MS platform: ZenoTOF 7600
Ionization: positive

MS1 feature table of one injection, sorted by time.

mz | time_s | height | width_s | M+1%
696.869 | 121 | 1.8e2 | 1 | -
1247.914 | 121 | 4.0e2 | 3 | -
966.869 | 121 | 2.1e2 | 2 | 63
877.027 | 122 | 3.2e2 | 3 | -
942.938 | 122 | 2.9e2 | 3 | -
925.931 | 122 | 2.4e2 | 2 | -
626.965 | 122 | 2.3e2 | 3 | -
700.863 | 122 | 2.2e2 | 1 | -
961.937 | 122 | 2.0e2 | 1 | -
533.119 | 122 | 7.6e2 | 4 | -
853.093 | 122 | 5.0e2 | 2 | 27
980.885 | 122 | 2.8e2 | 2 | -
908.017 | 122 | 2.4e2 | 1 | -
1302.841 | 122 | 2.4e2 | 5 | -
1192.988 | 122 | 2.0e2 | 2 | -
1171.059 | 122 | 1.8e2 | 2 | -
999.863 | 122 | 2.0e2 | 1 | -
1014.862 | 122 | 2.7e2 | 1 | 61
963.911 | 122 | 1.8e2 | 3 | -
676.916 | 122 | 2.4e2 | 2 | 29
1224.976 | 122 | 2.0e2 | 1 | -
948.919 | 123 | 1.9e2 | 1 | -
695.879 | 123 | 1.9e2 | 1 | -
680.899 | 123 | 1.7e2 | 2 | -
716.860 | 123 | 1.9e2 | 4 | -
910.985 | 123 | 1.9e2 | 1 | -
999.880 | 123 | 1.8e2 | 1 | -
517.124 | 123 | 1.7e2 | 1 | -
539.103 | 123 | 2.1e2 | 3 | -
662.889 | 124 | 3.3e2 | 5 | -
978.899 | 124 | 1.7e2 | 5 | -
1265.916 | 124 | 2.1e2 | 2 | -
983.867 | 124 | 2.6e2 | 1 | -
946.927 | 124 | 1.8e2 | 1 | -
940.973 | 124 | 1.8e2 | 4 | -
551.134 | 125 | 1.9e2 | 2 | -
981.859 | 125 | 2.3e2 | 5 | -
997.851 | 125 | 2.0e2 | 2 | -
980.895 | 125 | 2.1e2 | 1 | -
520.833 | 125 | 1.8e2 | 2 | -
942.947 | 125 | 2.1e2 | 2 | -
1285.844 | 125 | 2.0e2 | 1 | -
910.960 | 125 | 2.7e2 | 2 | -
959.925 | 125 | 2.2e2 | 2 | -
908.014 | 125 | 1.8e2 | 2 | -
676.917 | 126 | 2.3e2 | 1 | -
966.870 | 126 | 2.0e2 | 1 | -
651.925 | 126 | 2.3e2 | 1 | -
1215.922 | 126 | 1.7e2 | 2 | -
911.944 | 126 | 2.8e2 | 1 | -
554.608 | 127 | 2.9e2 | 2 | -
554.943 | 127 | 2.1e2 | 6 | -
926.951 | 127 | 3.6e2 | 2 | -
960.936 | 127 | 3.2e2 | 1 | -
1178.002 | 127 | 3.0e2 | 1 | -
1209.986 | 127 | 2.4e2 | 1 | -
925.929 | 127 | 2.3e2 | 1 | -
1216.930 | 127 | 2.0e2 | 2 | -
923.939 | 127 | 1.7e2 | 1 | -
693.871 | 128 | 2.1e2 | 1 | -
960.925 | 128 | 1.9e2 | 1 | -
696.891 | 128 | 1.7e2 | 1 | -
505.101 | 128 | 2.3e2 | 10 | -
910.972 | 128 | 1.7e2 | 1 | -
913.949 | 128 | 1.8e2 | 1 | -
960.927 | 129 | 1.9e2 | 2 | -
926.940 | 129 | 1.9e2 | 1 | -
945.938 | 129 | 1.9e2 | 3 | -
1000.865 | 129 | 1.8e2 | 1 | -
1247.912 | 130 | 1.7e2 | 1 | -
1232.920 | 130 | 1.9e2 | 1 | -
801.162 | 131 | 1.7e2 | 1 | -
668.178 | 131 | 2.0e2 | 2 | -
741.195 | 131 | 1.9e2 | 3 | -
926.935 | 133 | 1.9e2 | 1 | -
1193.989 | 134 | 1.7e2 | 1 | -
927.937 | 135 | 1.9e2 | 4 | -
505.095 | 136 | 1.7e2 | 2 | -
504.109 | 137 | 2.0e2 | 5 | -
668.177 | 137 | 2.9e2 | 1 | -
566.042 | 138 | 2.8e2 | 15 | -
590.019 | 138 | 2.2e2 | 13 | -
505.100 | 138 | 1.8e2 | 5 | -
889.014 | 139 | 2.1e2 | 1 | -
890.012 | 139 | 3.3e2 | 10 | -
585.041 | 139 | 1.7e2 | 1 | -
669.175 | 140 | 1.9e2 | 2 | 43
539.103 | 140 | 2.6e2 | 9 | -
606.013 | 140 | 2.3e2 | 12 | 28
741.196 | 140 | 1.7e2 | 2 | -
592.017 | 141 | 1.8e2 | 2 | -
858.023 | 141 | 3.0e2 | 1 | -
608.010 | 141 | 2.8e2 | 3 | -
905.000 | 141 | 1.7e2 | 1 | -
874.018 | 142 | 4.0e2 | 7 | -
561.041 | 142 | 2.3e2 | 14 | -
505.101 | 144 | 1.9e2 | 6 | -
908.991 | 145 | 1.8e2 | 2 | 39
593.025 | 146 | 2.1e2 | 6 | 20
606.955 | 147 | 1.7e2 | 7 | -
